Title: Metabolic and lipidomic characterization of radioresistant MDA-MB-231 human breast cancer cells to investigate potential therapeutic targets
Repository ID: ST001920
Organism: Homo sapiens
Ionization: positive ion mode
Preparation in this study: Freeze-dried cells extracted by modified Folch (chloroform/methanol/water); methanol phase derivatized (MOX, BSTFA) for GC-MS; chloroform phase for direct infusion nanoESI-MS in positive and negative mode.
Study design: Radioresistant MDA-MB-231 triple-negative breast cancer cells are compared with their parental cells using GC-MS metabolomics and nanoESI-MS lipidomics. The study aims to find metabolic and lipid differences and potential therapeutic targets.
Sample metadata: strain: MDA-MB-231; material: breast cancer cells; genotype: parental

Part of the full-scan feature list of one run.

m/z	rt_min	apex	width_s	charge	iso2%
782.6	1.45	3.8e4	6	-	-
1169.4	1.45	2.7e4	7	-	-
822.9	1.45	2.4e4	11	1	-
895.6	1.46	3.5e4	6	-	-
790.0	1.46	3.1e4	6	-	-
795.7	1.46	2.4e4	4	-	-
1042.1	1.46	2.3e4	9	-	-
531.9	1.46	2.2e4	1	-	-
1035.1	1.46	2.2e4	6	-	-
805.7	1.46	2.1e4	2	-	-
1168.5	1.46	2.0e4	5	1	-
1039.6	1.46	1.9e4	8	-	-
1033.7	1.46	1.8e4	9	-	-
707.6	1.46	1.7e4	8	-	-
610.9	1.46	3.4e4	11	-	-
718.6	1.46	2.7e4	7	-	-
1014.5	1.46	2.6e4	2	-	-
768.5	1.46	2.5e4	5	1	-
585.3	1.46	2.3e4	2	-	-
832.6	1.46	2.2e4	9	-	-
565.1	1.46	2.1e4	7	-	-
833.7	1.46	1.9e4	3	-	-
504.6	1.46	1.7e4	5	-	-
830.3	1.46	1.7e4	1	-	-
687.2	1.46	1.7e4	8	-	-
594.8	1.46	3.7e4	12	-	-
594.5	1.46	3.5e4	4	-	-
817.2	1.46	3.1e4	8	-	-
814.3	1.46	2.0e4	1	-	-
537.2	1.46	1.9e4	7	-	-
816.5	1.46	2.8e4	2	-	-
595.9	1.46	2.8e4	3	-	-
815.3	1.46	2.4e4	3	-	-
770.5	1.46	2.0e4	4	-	-
578.3	1.47	2.9e4	5	-	-
986.7	1.47	2.1e4	2	-	-
532.2	1.47	3.6e4	4	-	-
746.5	1.47	3.5e4	5	-	-
747.5	1.47	2.8e4	5	-	-
1041.7	1.47	2.2e4	7	1	-
641.1	1.47	1.9e4	3	-	-
945.1	1.47	1.7e4	5	-	-
762.4	1.47	3.5e4	10	-	-
585.1	1.47	2.9e4	5	-	-
746.1	1.47	2.8e4	2	-	-
780.5	1.47	2.3e4	2	-	-
533.1	1.47	2.1e4	10	-	-
625.0	1.47	2.1e4	13	-	-
704.0	1.47	1.7e4	3	-	-
985.3	1.47	2.9e4	10	-	-
609.7	1.47	2.1e4	4	-	-
783.3	1.47	2.6e4	1	-	-
719.7	1.47	1.7e4	3	-	-
808.6	1.48	3.0e4	7	-	-
576.7	1.48	3.0e4	19	-	-
508.7	1.48	2.8e4	5	-	-
832.9	1.48	2.3e4	5	-	-
616.9	1.48	2.0e4	6	-	-
1033.2	1.48	1.8e4	8	-	-
577.0	1.48	2.6e4	6	-	-
810.6	1.48	2.5e4	4	-	-
1168.3	1.48	2.3e4	1	-	-
772.6	1.48	2.3e4	4	-	-
1014.6	1.48	2.2e4	2	-	-
1039.1	1.48	2.0e4	1	-	-
609.1	1.48	2.6e4	9	-	-
599.8	1.48	2.1e4	3	-	-
609.8	1.48	2.1e4	1	-	-
702.4	1.48	2.1e4	2	-	-
1007.8	1.48	1.9e4	1	-	-
1038.6	1.48	1.8e4	3	-	-
1058.1	1.48	1.7e4	2	-	-
809.3	1.48	2.9e4	3	-	-
758.2	1.48	2.9e4	2	-	-
596.0	1.48	2.6e4	3	-	-
627.1	1.48	2.4e4	5	-	-
823.1	1.48	2.4e4	3	-	-
794.3	1.48	1.9e4	7	-	-
1032.8	1.48	1.9e4	13	-	-
578.5	1.48	3.7e4	11	-	-
758.0	1.48	3.1e4	2	-	-
1034.8	1.48	2.6e4	3	1	-
985.4	1.48	2.5e4	2	-	-
935.6	1.48	2.3e4	1	-	-
735.1	1.48	2.0e4	4	-	-
704.5	1.49	2.6e4	10	1	-
610.3	1.49	2.4e4	1	-	-
677.2	1.49	1.8e4	2	-	-
721.4	1.49	2.6e4	6	-	-
769.4	1.49	1.9e4	6	-	-
825.5	1.49	1.8e4	12	-	-
931.7	1.49	1.8e4	2	-	-
594.1	1.49	2.7e4	4	-	-
756.4	1.49	2.1e4	2	-	-
815.9	1.49	2.0e4	9	-	-
832.2	1.49	1.8e4	2	-	-
810.6	1.49	2.8e4	6	-	-
1036.4	1.49	2.6e4	1	-	-
794.6	1.49	2.6e4	11	-	-
735.5	1.49	2.3e4	8	-	-
